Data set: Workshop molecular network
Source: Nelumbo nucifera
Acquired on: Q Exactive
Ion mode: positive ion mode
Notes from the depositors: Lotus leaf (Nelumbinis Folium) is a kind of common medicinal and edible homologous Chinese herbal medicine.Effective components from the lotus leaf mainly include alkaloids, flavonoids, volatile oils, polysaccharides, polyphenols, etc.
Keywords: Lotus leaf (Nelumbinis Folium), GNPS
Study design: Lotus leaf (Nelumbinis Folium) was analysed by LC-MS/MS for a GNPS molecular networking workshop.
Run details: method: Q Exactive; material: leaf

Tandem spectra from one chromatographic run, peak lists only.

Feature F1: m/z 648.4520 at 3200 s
203.1429 (11)
212.1178 (187)
213.1212 (26)
219.1739 (999)
220.1772 (153)
224.1179 (14)
428.2685 (15)
430.2845 (68)
431.2877 (22)
648.4514 (15)

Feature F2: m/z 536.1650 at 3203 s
73.0473 (151)
91.0577 (157)
149.0446 (237)
167.0552 (402)
219.1739 (74)
239.0942 (91)
256.2630 (70)
281.0504 (122)
282.2787 (172)
299.0611 (999)
300.0619 (246)
344.9755 (189)
359.0283 (111)
534.4949 (72)

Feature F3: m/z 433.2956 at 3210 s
94.0653 (20)
119.0603 (18)
203.1426 (15)
204.1459 (13)
212.1177 (559)
213.1210 (563)
214.1245 (78)
219.1738 (806)
220.1771 (999)
221.1802 (186)
222.1834 (13)
431.2874 (67)

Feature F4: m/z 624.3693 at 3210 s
79.0547 (17)
105.0701 (999)
106.0734 (45)
119.0492 (36)
203.1425 (14)
212.1177 (195)
213.1210 (18)
219.1739 (492)
220.1774 (73)
288.1488 (24)
313.1439 (122)
314.1471 (31)
406.2036 (62)
407.2041 (16)

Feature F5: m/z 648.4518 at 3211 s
203.1427 (11)
212.1178 (181)
213.1211 (23)
219.1738 (999)
220.1772 (151)
224.1175 (15)
428.2682 (16)
430.2847 (72)
431.2881 (21)
648.4509 (11)

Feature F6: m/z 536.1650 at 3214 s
73.0474 (153)
91.0578 (164)
149.0446 (233)
167.0551 (399)
239.0945 (111)
281.0507 (120)
282.2785 (183)
299.0612 (999)
300.0618 (273)
301.0591 (73)
344.9756 (186)
359.0278 (103)
415.0350 (66)
534.4971 (81)

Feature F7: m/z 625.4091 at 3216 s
79.0547 (20)
95.0858 (20)
105.0701 (999)
106.0733 (88)
119.0492 (27)
212.1178 (146)
213.1217 (25)
219.1739 (388)
220.1772 (78)
288.1494 (20)
313.1439 (65)
314.1489 (23)
406.2032 (42)
407.2041 (17)

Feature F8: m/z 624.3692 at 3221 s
81.0702 (19)
95.0856 (21)
105.0701 (999)
106.0734 (33)
119.0493 (39)
212.1177 (181)
213.1214 (26)
219.1739 (446)
220.1774 (89)
288.1484 (28)
313.1439 (124)
314.1479 (25)
406.2017 (45)
407.2056 (18)

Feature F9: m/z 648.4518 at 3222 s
203.1427 (10)
212.1178 (186)
213.1211 (23)
219.1739 (999)
220.1773 (154)
224.1179 (16)
428.2684 (15)
430.2844 (67)
431.2873 (23)
648.4513 (11)

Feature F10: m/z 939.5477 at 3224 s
81.0703 (30)
95.0858 (32)
219.1741 (34)
524.1649 (47)
556.1945 (999)
557.1971 (477)
558.1965 (114)
569.2029 (85)
570.2012 (38)
587.2120 (37)
597.2022 (52)
629.2239 (257)
630.2256 (129)
661.2550 (74)

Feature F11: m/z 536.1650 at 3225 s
73.0474 (143)
91.0578 (153)
149.0447 (195)
167.0551 (397)
223.0632 (60)
239.0945 (76)
281.0504 (112)
282.2787 (174)
299.0612 (999)
300.0620 (270)
301.0590 (80)
344.9760 (176)
359.0277 (85)
534.4960 (84)

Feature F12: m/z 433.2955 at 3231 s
94.0655 (20)
119.0604 (20)
203.1429 (17)
204.1461 (17)
212.1178 (557)
213.1212 (563)
214.1246 (77)
219.1739 (787)
220.1773 (999)
221.1804 (183)
222.1832 (12)
431.2877 (62)

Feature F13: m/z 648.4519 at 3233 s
203.1423 (11)
212.1178 (188)
213.1212 (24)
219.1739 (999)
220.1772 (159)
224.1180 (16)
428.2695 (12)
430.2847 (68)
431.2875 (23)

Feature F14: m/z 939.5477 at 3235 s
81.0703 (34)
219.1744 (33)
497.1835 (23)
556.1951 (999)
557.1972 (516)
558.1960 (108)
569.2048 (69)
570.2081 (45)
587.2110 (34)
597.1977 (36)
629.2243 (195)
630.2261 (100)
661.2530 (60)
662.2474 (27)

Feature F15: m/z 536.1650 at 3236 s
73.0474 (155)
91.0578 (148)
149.0446 (228)
167.0552 (405)
219.1737 (70)
239.0943 (106)
281.0505 (122)
282.2784 (152)
299.0612 (999)
300.0617 (265)
301.0583 (82)
344.9754 (181)
359.0278 (99)
415.0352 (66)

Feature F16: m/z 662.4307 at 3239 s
81.0703 (42)
95.0857 (32)
105.0698 (31)
109.1012 (38)
212.1177 (163)
219.1739 (999)
220.1777 (126)
233.1531 (339)
234.1567 (64)
250.1793 (31)
439.2025 (100)
444.2638 (229)
445.2676 (68)
495.2653 (191)

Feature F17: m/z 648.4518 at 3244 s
203.1431 (10)
212.1178 (179)
213.1212 (26)
219.1739 (999)
220.1773 (152)
224.1181 (14)
428.2693 (14)
430.2846 (64)
431.2878 (17)
648.4510 (13)

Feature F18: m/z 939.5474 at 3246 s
81.0702 (21)
497.1830 (26)
498.1859 (21)
524.1701 (28)
556.1951 (999)
557.1972 (436)
558.1971 (103)
569.2023 (60)
570.2064 (29)
587.2139 (28)
597.2007 (42)
629.2229 (175)
630.2276 (83)
661.2512 (35)

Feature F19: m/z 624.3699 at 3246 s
81.0704 (26)
95.0859 (24)
105.0701 (999)
106.0733 (35)
119.0493 (37)
212.1178 (228)
213.1211 (28)
219.1739 (583)
220.1774 (94)
288.1482 (30)
313.1440 (129)
314.1476 (23)
406.2030 (68)
407.2059 (26)

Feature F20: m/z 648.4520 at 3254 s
203.1425 (12)
212.1178 (185)
213.1213 (25)
219.1739 (999)
220.1772 (161)
224.1178 (16)
428.2693 (15)
430.2842 (65)
431.2871 (21)
648.4519 (12)

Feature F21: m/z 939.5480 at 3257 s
524.1680 (57)
556.1948 (999)
557.1971 (491)
558.1958 (101)
569.2027 (83)
570.2026 (45)
587.2125 (38)
597.1977 (65)
598.2007 (36)
629.2236 (316)
630.2264 (181)
631.2272 (43)
661.2523 (80)
662.2545 (36)

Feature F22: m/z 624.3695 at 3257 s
79.0546 (20)
81.0702 (24)
95.0858 (24)
105.0701 (999)
106.0733 (37)
119.0492 (38)
212.1178 (241)
213.1207 (23)
219.1739 (543)
220.1774 (87)
288.1487 (31)
313.1439 (132)
314.1472 (33)
406.2034 (57)

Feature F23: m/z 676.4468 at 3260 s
119.0603 (15)
195.0915 (12)
219.1739 (999)
220.1773 (150)
223.0860 (19)
240.1125 (340)
241.1158 (47)

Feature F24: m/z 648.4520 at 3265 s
203.1428 (11)
212.1178 (194)
213.1212 (26)
219.1739 (999)
220.1773 (151)
224.1179 (15)
428.2694 (16)
430.2845 (70)
431.2882 (22)
648.4515 (14)

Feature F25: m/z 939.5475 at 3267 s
497.1790 (38)
524.1680 (43)
556.1949 (999)
557.1973 (447)
558.1974 (94)
569.2021 (88)
570.2031 (43)
587.2118 (30)
597.1981 (59)
598.2000 (23)
629.2236 (264)
630.2263 (131)
661.2513 (88)
662.2534 (40)

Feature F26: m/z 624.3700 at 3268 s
79.0545 (25)
81.0705 (23)
95.0859 (27)
105.0701 (999)
106.0733 (32)
119.0493 (34)
212.1179 (241)
213.1211 (38)
219.1740 (629)
220.1775 (103)
288.1488 (36)
313.1441 (146)
314.1473 (32)
406.2027 (74)

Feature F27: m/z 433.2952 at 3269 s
94.0654 (23)
119.0602 (16)
203.1428 (14)
204.1460 (18)
212.1178 (569)
213.1210 (579)
214.1245 (77)
219.1738 (806)
220.1772 (999)
221.1803 (199)
222.1830 (13)
431.2874 (67)

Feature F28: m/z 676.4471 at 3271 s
119.0604 (14)
195.0914 (11)
219.1740 (999)
220.1773 (150)
223.0867 (20)
238.0971 (11)
240.1126 (332)
241.1159 (51)

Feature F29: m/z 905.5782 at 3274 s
63.0289 (36)
69.0705 (49)
95.0861 (38)
219.1734 (60)
239.0937 (33)
565.2442 (32)
566.2485 (44)
567.2601 (665)
568.2618 (284)
595.2520 (61)
596.2579 (43)
626.2740 (409)
627.2802 (999)
628.2835 (326)

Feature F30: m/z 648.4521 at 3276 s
203.1426 (10)
212.1179 (184)
213.1212 (28)
219.1740 (999)
220.1774 (155)
224.1177 (16)
428.2699 (14)
430.2846 (65)
431.2877 (21)
648.4526 (11)

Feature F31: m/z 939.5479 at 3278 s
497.1799 (24)
524.1680 (34)
556.1949 (999)
557.1974 (451)
558.1971 (102)
569.2018 (67)
570.2052 (35)
587.2138 (26)
597.2032 (30)
629.2240 (188)
630.2272 (88)
631.2251 (25)
661.2510 (47)
662.2505 (21)

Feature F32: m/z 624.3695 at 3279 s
81.0703 (33)
95.0860 (37)
105.0701 (999)
106.0735 (41)
119.0492 (52)
212.1179 (313)
213.1201 (33)
219.1740 (911)
220.1774 (132)
288.1490 (42)
313.1441 (202)
314.1475 (51)
406.2025 (93)
407.2070 (33)

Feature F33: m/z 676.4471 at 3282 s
119.0604 (13)
122.0599 (12)
195.0916 (13)
219.1740 (999)
220.1775 (146)
223.0865 (17)
238.0966 (15)
240.1127 (303)
241.1161 (43)

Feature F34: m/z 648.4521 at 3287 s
203.1429 (14)
212.1178 (177)
213.1211 (23)
219.1739 (999)
220.1773 (162)
224.1176 (15)
428.2686 (14)
430.2844 (64)
431.2873 (21)
648.4524 (11)

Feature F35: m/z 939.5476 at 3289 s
497.1813 (24)
524.1683 (32)
556.1948 (999)
557.1973 (457)
558.1964 (98)
569.2029 (63)
570.2062 (35)
587.2126 (16)
597.2025 (26)
629.2236 (167)
630.2263 (72)
631.2273 (19)
661.2514 (37)
662.2538 (21)

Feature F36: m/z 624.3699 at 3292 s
81.0704 (42)
95.0860 (39)
105.0701 (733)
109.1014 (38)
119.0491 (37)
203.1425 (34)
212.1179 (329)
213.1214 (59)
219.1740 (999)
220.1775 (166)
288.1492 (52)
313.1442 (196)
314.1472 (58)
406.2027 (116)

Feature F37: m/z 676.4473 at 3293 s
81.0701 (13)
105.0702 (21)
109.1012 (11)
119.0605 (14)
195.0916 (12)
219.1740 (999)
220.1774 (151)
223.0861 (14)
238.0972 (25)
240.1126 (305)
241.1163 (44)
265.1083 (18)
456.2635 (26)
457.2661 (13)

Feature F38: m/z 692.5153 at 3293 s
81.0701 (25)
94.0653 (20)
95.0856 (33)
109.1010 (25)
119.0603 (45)
195.0915 (121)
203.1427 (24)
212.1178 (481)
213.1210 (48)
219.1739 (999)
220.1773 (180)
234.1846 (20)
474.3464 (198)
475.3509 (69)

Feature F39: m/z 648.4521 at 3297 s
212.1179 (187)
213.1215 (23)
219.1739 (999)
220.1773 (145)
224.1178 (16)
428.2698 (15)
430.2846 (69)
431.2879 (20)
648.4500 (11)

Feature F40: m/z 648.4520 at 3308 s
212.1178 (182)
213.1214 (25)
219.1739 (999)
220.1772 (149)
224.1178 (16)
428.2693 (14)
430.2844 (62)
431.2874 (20)
648.4509 (13)

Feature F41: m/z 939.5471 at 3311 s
81.0702 (14)
219.1741 (16)
497.1790 (29)
524.1675 (19)
556.1946 (999)
557.1971 (469)
558.1966 (94)
569.2028 (53)
570.2045 (27)
587.2104 (22)
597.2058 (24)
629.2236 (148)
630.2273 (62)
661.2512 (28)

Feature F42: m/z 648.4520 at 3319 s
203.1425 (10)
212.1178 (192)
213.1210 (27)
219.1738 (999)
220.1772 (155)
224.1175 (11)
428.2691 (12)
430.2844 (63)
431.2872 (24)
648.4515 (13)

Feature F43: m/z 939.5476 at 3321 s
67.0547 (21)
81.0701 (23)
95.0857 (21)
497.1834 (23)
524.1692 (21)
556.1948 (999)
557.1973 (460)
558.1970 (92)
569.2035 (53)
570.2046 (28)
597.2111 (27)
629.2233 (134)
630.2272 (75)
661.2535 (27)

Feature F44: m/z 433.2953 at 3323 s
94.0653 (20)
119.0604 (20)
203.1426 (15)
204.1460 (17)
212.1177 (561)
213.1210 (572)
214.1244 (80)
219.1738 (760)
220.1771 (999)
221.1802 (180)
222.1833 (14)
431.2873 (59)

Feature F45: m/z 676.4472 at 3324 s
81.0702 (13)
95.0858 (17)
105.0702 (30)
119.0601 (17)
195.0913 (15)
203.1427 (13)
212.1182 (12)
219.1740 (999)
220.1775 (143)
223.0860 (23)
238.0970 (32)
240.1127 (303)
241.1160 (39)
265.1078 (19)

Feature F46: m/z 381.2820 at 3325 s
57.0706 (33)
81.0703 (24)
88.0761 (27)
89.0602 (33)
95.0859 (21)
102.0916 (24)
123.1169 (35)
124.1121 (70)
136.0523 (32)
138.0492 (21)
219.1740 (557)
220.1771 (92)
340.3568 (999)
341.3600 (269)

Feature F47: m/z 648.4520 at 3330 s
203.1431 (11)
212.1179 (183)
213.1212 (25)
219.1740 (999)
220.1773 (163)
224.1180 (13)
428.2700 (13)
430.2847 (72)
431.2881 (22)
648.4515 (13)

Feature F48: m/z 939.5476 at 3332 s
67.0548 (46)
79.0546 (30)
81.0704 (47)
93.0704 (43)
95.0856 (33)
107.0858 (40)
109.1015 (27)
133.1009 (32)
556.1951 (999)
557.1975 (455)
558.1961 (86)
569.2009 (45)
629.2226 (135)
630.2272 (75)

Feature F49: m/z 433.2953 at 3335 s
94.0654 (22)
119.0604 (21)
203.1426 (13)
204.1464 (16)
212.1178 (588)
213.1211 (579)
214.1245 (77)
219.1739 (796)
220.1772 (999)
221.1803 (176)
222.1834 (12)
431.2876 (64)

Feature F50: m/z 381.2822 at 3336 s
57.0706 (21)
81.0704 (12)
83.0861 (11)
88.0762 (23)
89.0601 (16)
102.0917 (19)
124.1121 (15)
219.1739 (285)
220.1774 (49)
340.3567 (999)
341.3601 (270)
359.0281 (13)

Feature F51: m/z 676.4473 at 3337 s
81.0702 (15)
95.0859 (19)
105.0700 (26)
119.0603 (12)
195.0914 (14)
203.1433 (11)
212.1181 (15)
219.1740 (999)
220.1773 (148)
223.0863 (14)
238.0966 (32)
240.1126 (317)
241.1161 (49)
265.1077 (12)

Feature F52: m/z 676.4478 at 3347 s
81.0702 (14)
95.0858 (18)
105.0701 (28)
119.0604 (16)
121.1012 (13)
195.0910 (16)
212.1182 (12)
219.1740 (999)
220.1774 (158)
223.0862 (14)
238.0968 (30)
240.1127 (304)
241.1160 (42)
265.1081 (13)

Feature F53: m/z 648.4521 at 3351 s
203.1431 (10)
212.1179 (180)
213.1213 (28)
219.1740 (999)
220.1774 (153)
224.1181 (13)
428.2695 (15)
430.2847 (69)
431.2876 (21)
648.4513 (13)

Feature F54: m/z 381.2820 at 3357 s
57.0706 (15)
88.0761 (29)
89.0601 (14)
102.0916 (17)
219.1739 (245)
220.1774 (42)
340.3566 (999)
341.3600 (267)

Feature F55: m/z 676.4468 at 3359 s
81.0704 (17)
95.0859 (16)
105.0701 (30)
109.1012 (15)
119.0605 (15)
195.0916 (17)
212.1176 (15)
219.1739 (999)
220.1773 (144)
238.0971 (31)
240.1126 (323)
241.1158 (54)
265.1072 (17)
366.1341 (17)

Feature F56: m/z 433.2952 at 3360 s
94.0653 (22)
119.0603 (16)
203.1426 (18)
204.1460 (14)
212.1178 (559)
213.1211 (576)
214.1245 (82)
219.1738 (771)
220.1772 (999)
221.1802 (174)
222.1833 (12)
431.2875 (60)

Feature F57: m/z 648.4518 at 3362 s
203.1426 (11)
212.1177 (193)
213.1208 (25)
219.1738 (999)
220.1772 (155)
224.1176 (15)
428.2691 (16)
430.2843 (68)
431.2881 (19)
648.4514 (12)

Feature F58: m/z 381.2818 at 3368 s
57.0706 (16)
88.0761 (25)
89.0601 (11)
102.0915 (14)
219.1739 (221)
220.1773 (37)
340.3566 (999)
341.3599 (264)

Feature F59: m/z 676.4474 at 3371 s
81.0705 (17)
95.0857 (16)
105.0702 (38)
109.1015 (16)
119.0603 (15)
121.1009 (13)
195.0916 (14)
212.1182 (16)
219.1740 (999)
220.1774 (155)
238.0970 (26)
240.1127 (302)
241.1159 (43)
265.1081 (15)

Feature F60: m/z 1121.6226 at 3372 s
85.0278 (68)
91.0382 (60)
97.0286 (51)
145.0494 (37)
335.2571 (40)
336.2618 (34)
347.0953 (55)
509.1474 (165)
527.1567 (40)
567.1896 (63)
681.3477 (63)
843.3976 (999)
844.4003 (382)
1121.6216 (829)
